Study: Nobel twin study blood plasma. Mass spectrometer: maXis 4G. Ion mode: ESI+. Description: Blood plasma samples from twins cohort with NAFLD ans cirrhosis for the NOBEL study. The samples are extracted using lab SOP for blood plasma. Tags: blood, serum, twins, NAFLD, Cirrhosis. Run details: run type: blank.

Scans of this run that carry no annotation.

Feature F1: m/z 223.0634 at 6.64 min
223.064=1000,210.015=166,207.030=224,177.101=176,
165.056=268,153.961=176,149.021=146,141.959=166,
130.890=156,123.090=166

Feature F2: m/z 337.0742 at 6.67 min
337.074=1000,335.216=125,319.223=115,279.162=94,
242.053=94,237.116=91,222.875=110,193.141=128,
167.057=112,133.023=91

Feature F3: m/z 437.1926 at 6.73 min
437.189=1000,413.969=163,386.045=158,373.199=186,
351.358=190,269.146=217,254.939=181,227.182=177,
167.085=199,117.070=158

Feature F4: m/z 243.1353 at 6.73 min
243.137=1000,227.204=173,218.982=146,205.192=190,
190.168=146,176.016=129,159.968=204,116.003=143,
97.065=143,92.940=129

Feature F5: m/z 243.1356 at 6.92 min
243.136=1000,224.068=47,221.115=61,221.036=65,
219.021=110,184.117=49,162.969=55,159.968=45,
159.008=54,83.087=43

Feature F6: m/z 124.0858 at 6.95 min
124.087=1000,116.975=62,113.955=73,84.956=143,
84.038=75,83.060=139

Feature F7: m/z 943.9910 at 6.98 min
943.987=1000,934.349=79,829.705=68,795.869=76,
634.412=91,493.341=68,487.127=77,256.129=92,
229.069=68,226.937=76

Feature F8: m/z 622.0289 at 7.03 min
622.030=1000,540.002=107,455.990=53,415.970=42,
413.973=42,331.954=80,289.943=53,232.925=82,
212.914=56,167.939=48

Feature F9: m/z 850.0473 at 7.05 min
850.044=287,840.835=83,809.007=285,808.003=1000,
655.992=68,471.957=84,247.932=90,175.994=79,
140.087=62,104.106=106

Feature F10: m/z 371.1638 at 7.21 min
371.164=1000,368.998=162,362.918=130,305.248=144,
273.183=225,267.914=166,261.040=180,258.087=169,
171.126=176,80.949=166

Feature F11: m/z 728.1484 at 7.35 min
728.147=203,726.550=175,656.023=117,566.149=95,
530.107=95,196.034=100,184.074=1000,174.882=120,
159.063=100,130.999=110

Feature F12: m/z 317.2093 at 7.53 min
317.212=1000,315.143=110,265.067=90,256.183=66,
254.127=90,239.235=107,225.038=96,183.977=77,
172.953=68,118.916=68

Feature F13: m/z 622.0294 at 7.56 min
622.025=1000,558.025=48,540.001=113,477.985=70,
393.970=64,331.951=39,290.923=64,290.000=38,
267.943=39,227.923=49

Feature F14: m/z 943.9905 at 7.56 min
944.004=1000,645.494=110,614.197=93,544.344=103,
485.273=122,319.157=103,311.191=122,300.894=128,
298.838=120,104.105=245

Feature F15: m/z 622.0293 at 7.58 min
622.029=1000,620.440=106,604.422=30,539.999=46,
475.997=36,331.958=54,248.915=35,245.940=48,
229.921=30,133.087=33

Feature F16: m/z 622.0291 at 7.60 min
622.029=1000,620.447=177,540.004=158,475.996=73,
331.950=88,290.926=78,245.936=72,233.190=90,
228.911=87,125.991=74

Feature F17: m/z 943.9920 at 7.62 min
943.980=1000,941.520=149,920.513=170,644.033=143,
536.916=113,368.244=119,360.055=122,334.834=155,
123.117=134,115.059=143

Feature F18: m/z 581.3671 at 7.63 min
581.368=1000,578.006=33,547.510=36,527.285=33,
470.934=39,350.273=41,312.162=50,227.123=39,
210.113=33,186.085=43

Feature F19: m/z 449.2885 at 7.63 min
449.286=1000,447.333=67,438.169=65,425.024=74,
349.328=59,337.213=131,278.025=67,181.963=59,
110.068=65,83.087=57

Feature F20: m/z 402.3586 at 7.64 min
402.361=1000,384.272=23,371.255=23,339.221=68,
284.268=165,283.263=694

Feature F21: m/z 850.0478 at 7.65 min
850.047=193,810.000=92,808.998=190,808.000=1000,
675.979=104,543.977=76,506.360=76,431.956=94,
226.108=71,167.947=82

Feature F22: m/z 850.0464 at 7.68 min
850.044=116,846.535=99,810.009=57,809.009=119,
808.003=1000,791.203=58,675.988=99,428.269=55,
248.920=83,86.098=67

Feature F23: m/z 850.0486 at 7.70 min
850.049=479,808.994=298,807.998=1000,792.205=102,
573.301=80,319.920=127,299.929=100,245.942=122,
227.922=94,166.954=118

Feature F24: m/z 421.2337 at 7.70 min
421.232=1000,419.186=507,387.257=91,367.199=142,
357.932=96,343.196=144,341.270=114,332.058=103,
321.146=288,149.037=94

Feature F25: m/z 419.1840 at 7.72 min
419.182=1000,417.262=80,367.192=102,366.916=71,
339.221=64,330.397=57,219.141=64,143.019=61,
107.967=56,83.085=61

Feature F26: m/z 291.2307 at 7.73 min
291.229=1000,289.126=84,269.981=93,235.019=100,
230.954=84,181.073=100,159.011=93,139.005=100,
81.068=91,80.949=124

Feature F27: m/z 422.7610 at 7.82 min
367.192=894,343.197=1000,339.225=547,313.199=493,
306.908=586,269.052=626,254.036=507,229.078=613,
187.000=507,86.096=680

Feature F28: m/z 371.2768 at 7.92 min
371.272=1000,355.285=185,346.978=87,300.077=123,
299.255=194,284.687=100,283.264=98,202.107=125,
189.091=83,77.004=91

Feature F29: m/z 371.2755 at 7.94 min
371.278=1000,355.270=249,349.037=199,335.300=231,
299.253=267,295.918=172,277.293=181,238.974=181,
184.075=231,123.082=181

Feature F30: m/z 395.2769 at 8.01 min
395.278=1000,358.072=93,321.202=91,298.949=106,
279.067=87,263.263=104,237.239=83,179.085=79,
128.072=81,94.067=91

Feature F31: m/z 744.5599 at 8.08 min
652.210=46,565.937=44,495.916=43,417.974=40,
380.792=48,338.200=42,249.774=57,185.077=166,
184.074=1000,125.000=73

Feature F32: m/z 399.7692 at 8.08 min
379.302=192,371.271=224,357.237=402,345.784=187,
343.191=247,339.220=1000,337.207=365,335.188=183,
126.962=224,123.041=256

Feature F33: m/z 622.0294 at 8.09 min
622.030=1000,540.015=101,475.990=52,267.942=47,
254.922=45,248.915=34,212.915=38,184.074=54,
165.945=46,149.948=36

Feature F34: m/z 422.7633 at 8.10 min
402.206=328,368.198=742,367.195=1000,346.904=414,
343.198=359,302.199=344,289.009=297,278.022=484,
237.996=305,86.105=352

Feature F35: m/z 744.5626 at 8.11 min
744.570=382,601.501=65,577.874=53,568.752=53,
429.188=56,407.192=52,399.067=59,184.075=1000,
125.000=80,80.948=76

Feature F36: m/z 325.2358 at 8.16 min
323.257=1000,295.872=706,217.121=627,207.172=667,
183.138=843,179.070=627,177.012=823,170.994=784,
132.099=764,96.921=529

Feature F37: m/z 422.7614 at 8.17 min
403.124=485,367.193=1000,343.198=485,339.214=525,
315.838=446,313.204=416,297.160=465,215.060=416,
210.054=525,86.096=495

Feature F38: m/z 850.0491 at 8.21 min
850.046=153,809.002=94,807.999=1000,546.357=130,
543.967=90,245.940=111,236.958=105,228.906=93,
184.070=224,104.108=144

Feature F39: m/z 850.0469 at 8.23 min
850.053=227,808.999=191,807.998=1000,675.984=127,
546.352=88,478.310=72,466.989=73,465.232=75,
228.905=91,121.042=70

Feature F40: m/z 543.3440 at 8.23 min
543.345=381,507.499=203,498.997=141,488.288=159,
487.278=1000,341.302=155,198.966=118,146.983=319,
104.108=233,86.098=120

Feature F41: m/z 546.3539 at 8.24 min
546.358=1000,543.845=127,543.368=101,489.283=127,
488.285=184,487.281=719,341.307=222,184.073=400,
146.978=170,104.106=323

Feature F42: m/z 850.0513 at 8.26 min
850.052=241,840.856=131,808.992=235,807.999=1000,
675.977=168,563.970=112,391.946=95,379.229=90,
325.234=125,297.930=129

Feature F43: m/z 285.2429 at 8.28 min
285.240=1000,265.256=118,259.169=100,243.121=145,
229.052=142,228.099=103,202.107=103,151.112=115,
83.086=230,80.950=145

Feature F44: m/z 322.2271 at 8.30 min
322.227=1000,320.227=134,307.091=89,285.243=100,
282.306=107,249.104=87,232.034=103,217.126=192,
112.032=127,81.069=116

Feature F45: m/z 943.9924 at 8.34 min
943.989=1000,940.080=106,893.714=119,854.479=112,
832.588=117,699.109=95,538.227=90,411.953=93,
173.132=128,80.948=108

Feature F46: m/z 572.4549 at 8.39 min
536.995=181,492.285=186,475.240=186,406.018=164,
372.158=159,283.262=1000,215.127=942,185.080=159,
105.111=257,82.947=292

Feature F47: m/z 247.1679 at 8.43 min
230.047=116,221.153=224,195.097=201,185.128=112,
180.091=193,151.101=201,148.084=251,125.985=127,
124.090=1000,80.947=124

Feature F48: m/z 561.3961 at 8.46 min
561.395=1000,502.220=64,451.974=70,414.144=72,
409.282=107,367.190=74,359.235=64,345.951=90,
337.200=74,263.200=82

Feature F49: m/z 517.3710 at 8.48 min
517.369=1000,507.495=93,498.494=108,458.220=67,
441.398=71,371.233=72,342.090=69,297.965=67,
184.070=138,171.100=81

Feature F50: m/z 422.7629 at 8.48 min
368.199=382,367.197=1000,361.206=337,339.216=500,
237.148=320,235.248=264,180.953=702,162.948=444,
153.057=275,133.002=298

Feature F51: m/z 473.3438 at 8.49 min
473.348=1000,436.267=82,415.216=75,392.262=73,
359.203=68,355.220=75,277.153=68,203.011=83,
171.003=66,149.019=85

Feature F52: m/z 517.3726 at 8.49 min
517.376=1000,498.490=120,478.332=104,468.752=79,
459.245=98,369.770=83,339.217=89,243.930=75,
181.865=75,174.033=83

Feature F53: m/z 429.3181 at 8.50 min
429.320=1000,423.283=46,373.978=49,357.177=46,
352.181=43,312.295=117,311.294=616,252.146=46,
210.917=45,196.934=43

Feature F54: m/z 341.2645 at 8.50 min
341.266=1000,321.277=59,279.210=77,274.879=79,
264.279=53,231.059=100,214.174=67,213.094=64,
185.074=61,123.117=62

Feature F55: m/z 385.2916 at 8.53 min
385.292=1000,368.888=78,365.173=86,273.219=80,
271.153=78,263.109=128,239.122=66,200.078=60,
118.919=78,111.080=76

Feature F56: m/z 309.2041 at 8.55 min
309.206=1000,307.257=94,307.195=143,275.205=106,
267.167=118,251.075=118,240.977=147,202.105=127,
111.062=98,86.063=171

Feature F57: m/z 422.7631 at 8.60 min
416.816=267,400.779=300,368.195=300,367.197=1000,
344.191=344,321.240=244,321.214=444,192.891=261,
191.005=250,86.097=267

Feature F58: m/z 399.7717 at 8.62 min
358.244=486,340.224=507,339.214=959,332.214=329,
331.215=1000,317.186=343,313.206=288,281.761=281,
208.142=315,180.957=294

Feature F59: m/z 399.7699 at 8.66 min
397.800=259,357.232=334,339.222=1000,337.212=242,
331.218=235,321.215=396,294.152=143,170.993=140,
163.013=154,150.066=140

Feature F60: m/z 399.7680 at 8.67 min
398.256=196,389.250=217,339.215=1000,337.207=353,
335.191=532,331.218=311,321.209=545,264.266=243,
184.073=285,95.086=353

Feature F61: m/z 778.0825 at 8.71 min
577.519=49,542.495=36,258.005=34,185.075=35,
184.074=1000,146.981=125,125.003=33,86.097=94

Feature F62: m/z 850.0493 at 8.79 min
850.055=235,809.008=185,808.007=1000,583.956=60,
543.958=66,359.949=79,268.005=56,245.935=56,
227.923=67,184.073=303

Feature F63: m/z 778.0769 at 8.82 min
774.591=38,693.998=35,577.517=73,184.074=1000,
146.983=128,124.998=108,86.098=64

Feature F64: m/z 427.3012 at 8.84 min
425.204=1000,398.173=588,378.262=574,371.195=647,
361.205=1000,343.196=927,311.296=971,308.267=588,
227.124=647,196.115=603

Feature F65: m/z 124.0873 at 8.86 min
124.086=1000,87.064=149

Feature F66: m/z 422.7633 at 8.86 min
367.191=684,363.224=410,361.206=820,343.198=932,
339.221=1000,321.213=513,307.200=427,202.105=615,
184.070=461,86.095=470

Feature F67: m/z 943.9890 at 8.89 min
943.981=1000,832.578=184,751.430=180,688.410=147,
581.302=162,443.068=147,294.026=202,222.219=143,
197.077=147,184.073=169

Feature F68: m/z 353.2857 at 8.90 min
346.212=189,343.292=206,335.305=193,331.297=542,
265.283=223,264.272=286,184.075=1000,182.151=206,
89.044=177,77.004=177

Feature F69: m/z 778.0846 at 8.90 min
778.083=38,736.035=41,693.999=40,599.495=85,
185.076=85,184.073=1000,162.948=30,146.982=44,
124.999=80

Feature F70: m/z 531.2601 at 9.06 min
531.261=1000,515.225=61,513.133=23,488.304=43,
487.293=141,431.235=70,375.173=110,319.113=45,
263.047=122,207.053=29

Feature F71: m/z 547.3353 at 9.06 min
509.281=220,488.300=308,487.297=1000,432.238=84,
431.234=343,376.176=170,375.172=901,319.108=377,
264.050=80,263.048=399

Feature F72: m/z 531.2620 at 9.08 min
531.260=1000,488.308=55,487.295=205,478.331=42,
431.236=53,375.173=158,319.113=75,264.048=43,
263.054=53,245.725=32

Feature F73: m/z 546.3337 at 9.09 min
509.278=108,488.300=245,487.297=1000,432.235=79,
431.235=274,376.176=142,375.172=764,320.113=57,
319.108=292,263.046=430

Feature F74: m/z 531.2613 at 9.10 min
531.264=1000,515.222=50,498.514=43,488.301=64,
487.293=234,431.241=74,376.166=49,375.175=136,
319.109=123,263.048=90

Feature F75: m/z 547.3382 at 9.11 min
509.282=280,488.302=280,487.298=961,431.235=363,
376.176=278,375.173=1000,320.110=111,319.110=390,
264.051=106,263.046=598

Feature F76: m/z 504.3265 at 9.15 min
488.296=427,487.296=636,453.221=259,431.244=388,
375.176=1000,320.111=157,319.113=336,280.020=199,
264.049=234,263.045=175

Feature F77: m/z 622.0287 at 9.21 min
622.027=1000,540.002=137,477.990=45,351.970=48,
291.226=36,290.936=41,287.949=41,271.120=34,
247.934=46,183.955=37

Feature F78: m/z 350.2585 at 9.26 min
350.258=1000,331.215=98,313.273=85,295.194=130,
264.267=99,231.141=111,184.076=116,131.001=69,
112.027=197,95.085=69

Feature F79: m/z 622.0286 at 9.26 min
622.030=1000,619.385=50,540.004=112,477.990=49,
455.991=50,351.960=41,269.937=39,265.943=46,
245.938=49,228.910=44

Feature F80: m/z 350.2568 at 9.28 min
350.260=524,331.278=386,326.171=180,313.293=175,
264.279=307,231.147=397,210.224=175,184.067=1000,
184.027=164,127.144=233

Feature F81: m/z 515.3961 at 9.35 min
515.393=147,359.264=99,351.259=149,350.759=561,
350.259=1000,313.203=92,231.143=108,223.048=80,
131.001=103,112.029=98

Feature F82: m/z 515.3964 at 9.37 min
515.396=102,387.243=105,351.261=104,350.760=458,
350.257=1000,331.215=116,313.205=135,295.196=115,
231.146=123,223.049=61

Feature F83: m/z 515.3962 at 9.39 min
515.397=99,387.246=62,351.259=102,350.760=357,
350.258=1000,331.217=83,313.202=69,295.193=89,
231.144=147,223.051=82

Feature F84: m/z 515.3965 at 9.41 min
515.399=121,351.263=161,350.761=503,350.257=1000,
331.215=182,313.204=137,295.198=172,231.143=196,
223.050=115,131.001=101

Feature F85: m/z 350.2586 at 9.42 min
350.261=1000,332.220=109,331.214=100,313.274=344,
239.235=151,230.145=82,223.053=81,184.074=114,
131.000=112,112.027=147

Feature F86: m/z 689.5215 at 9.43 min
525.371=363,360.244=583,359.743=958,359.243=738,
356.281=532,355.279=717,354.270=1000,353.261=422,
313.276=435,184.073=548

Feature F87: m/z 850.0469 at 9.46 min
810.001=157,809.003=150,808.002=1000,782.551=134,
504.345=120,464.336=116,236.959=130,229.926=132,
227.925=136,184.074=500

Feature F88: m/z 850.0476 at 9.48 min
850.040=146,809.006=353,807.997=1000,563.962=130,
317.939=123,289.941=115,266.931=101,227.928=101,
184.070=178,146.984=154

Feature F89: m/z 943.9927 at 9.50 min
943.991=1000,820.499=163,782.560=183,780.078=157,
766.528=160,577.525=197,530.574=183,456.773=153,
162.945=210,146.982=283

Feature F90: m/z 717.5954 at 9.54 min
717.587=281,715.577=57,576.517=63,354.272=68,
353.277=76,312.301=68,184.074=1000,125.000=70,
86.096=92,82.071=67

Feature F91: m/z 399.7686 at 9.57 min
399.774=1000,357.237=879,339.222=956,321.209=758,
262.256=626,185.012=593,184.071=703,164.018=747,
163.014=483,86.097=846

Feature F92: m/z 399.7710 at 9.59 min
389.251=209,357.230=251,339.220=1000,321.214=302,
319.196=223,267.052=228,184.073=646,166.064=209,
163.016=525,131.037=265

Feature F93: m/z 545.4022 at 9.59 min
545.401=1000,526.485=101,506.359=135,426.297=84,
376.168=84,296.194=86,235.151=101,230.135=84,
191.107=88,121.102=88

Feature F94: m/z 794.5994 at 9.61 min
794.594=114,792.584=58,782.606=46,782.552=61,
519.259=47,185.078=195,184.074=1000,146.980=59,
125.000=67,86.099=54

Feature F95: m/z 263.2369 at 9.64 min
263.235=1000,245.233=335,153.132=146,152.096=140,
151.145=117,135.116=114,133.100=222,123.118=157,
95.084=332,81.069=122

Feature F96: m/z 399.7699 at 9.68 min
399.771=416,381.258=445,357.232=1000,343.293=445,
339.226=978,331.214=628,321.215=671,246.933=380,
184.072=671,162.948=496

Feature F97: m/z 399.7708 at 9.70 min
399.767=354,357.230=793,339.218=1000,335.186=207,
321.209=465,319.202=273,258.038=212,198.967=242,
184.075=651,183.987=192

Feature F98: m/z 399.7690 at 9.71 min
399.764=331,378.764=99,373.307=101,341.222=95,
340.223=124,339.224=1000,321.210=223,255.232=88,
163.014=140,86.096=180

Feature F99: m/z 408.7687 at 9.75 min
388.282=231,343.195=346,339.164=221,264.269=221,
262.254=279,201.997=269,185.011=312,184.077=1000,
125.000=322,86.094=327

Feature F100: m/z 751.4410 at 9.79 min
751.440=283,748.602=42,747.610=99,693.457=41,
692.506=55,568.510=49,359.245=42,185.077=68,
184.074=1000,124.999=69
